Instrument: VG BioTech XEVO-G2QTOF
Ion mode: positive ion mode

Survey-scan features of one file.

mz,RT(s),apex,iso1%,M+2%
174.894,54,6.1e2,-,-
382.077,54,3.4e2,-,-
219.022,55,3.0e2,-,-
160.095,55,5.7e2,-,-
202.952,55,7.8e2,-,-
353.083,55,6.5e2,-,-
128.950,55,4.4e2,-,-
130.965,55,3.7e2,-,-
323.070,55,6.6e2,-,-
158.960,55,5.1e2,-,-
117.074,55,3.5e2,-,-
335.979,55,3.2e2,-,-
517.015,56,4.1e2,-,-
429.932,56,3.0e2,-,-
494.009,56,4.0e2,-,-
418.150,56,3.5e2,-,-
495.017,56,6.1e2,-,-
231.028,56,3.6e2,-,-
157.012,56,3.3e2,-,-
203.049,56,5.1e2,-,-
363.157,56,4.0e2,-,-
276.997,56,3.2e2,-,-
147.063,56,5.9e2,-,-
289.089,56,4.2e2,-,-
476.153,56,3.7e2,29,-
120.065,56,3.2e2,-,-
490.192,56,3.2e2,-,-
343.124,56,5.9e2,-,-
543.127,56,5.7e2,-,-
294.005,56,4.2e2,-,-
129.015,56,3.7e2,-,-
837.131,56,7.0e2,-,-
225.016,56,6.5e2,-,-
163.060,56,6.4e2,-,-
276.118,56,4.5e2,-,-
300.050,56,4.3e2,-,-
99.044,56,3.4e2,-,-
476.160,57,6.5e2,-,-
576.097,57,5.7e2,-,-
836.112,57,5.2e2,-,-
613.149,57,3.3e2,-,-
279.043,57,7.0e2,-,-
384.083,57,5.4e2,-,-
541.143,57,4.8e2,-,-
495.006,57,4.1e2,-,-
783.204,57,3.1e2,-,-
523.179,57,7.7e2,-,-
543.136,57,7.5e2,-,-
147.066,57,7.3e2,-,-
343.120,57,5.9e2,-,-
115.039,57,5.0e2,-,-
247.104,57,6.4e2,25,-
310.085,57,5.8e2,-,-
204.085,57,4.5e2,-,-
113.023,57,3.9e2,-,-
591.994,57,3.1e2,-,-
738.160,57,7.0e2,-,-
109.028,57,5.7e2,-,-
558.087,57,5.5e2,-,-
837.144,57,5.3e2,54,19
576.090,57,5.1e2,-,-
411.161,57,4.3e2,-,-
69.036,57,3.8e2,-,-
144.126,57,3.5e2,-,-
426.164,57,6.5e2,-,-
69.033,57,5.7e2,-,-
321.217,57,4.9e2,-,-
541.135,57,4.2e2,-,-
410.014,57,4.0e2,-,-
95.049,57,3.9e2,-,-
836.128,57,3.9e2,-,-
418.156,57,3.7e2,-,-
712.195,57,3.6e2,-,-
189.038,57,3.6e2,-,-
203.052,57,3.0e2,-,-
576.107,57,5.6e2,-,-
225.021,57,4.5e2,-,-
348.066,57,4.4e2,-,-
497.085,57,3.1e2,-,-
172.099,57,3.0e2,-,-
738.149,57,7.6e2,-,-
129.018,57,7.1e2,-,-
144.129,57,6.1e2,-,-
321.211,57,5.2e2,-,-
263.100,57,3.6e2,-,-
144.101,57,3.5e2,-,-
712.203,57,3.2e2,-,-
203.046,57,3.0e2,-,-
414.043,58,7.8e2,-,-
102.054,58,7.8e2,-,-
307.079,58,5.9e2,-,-
294.012,58,3.3e2,-,-
345.143,58,3.2e2,-,-
460.198,58,7.9e2,-,-
346.053,58,6.1e2,-,-
739.163,58,5.7e2,-,-
541.144,58,5.0e2,-,-
263.096,58,3.1e2,-,-
172.095,58,4.5e2,-,-
130.086,58,4.2e2,-,-
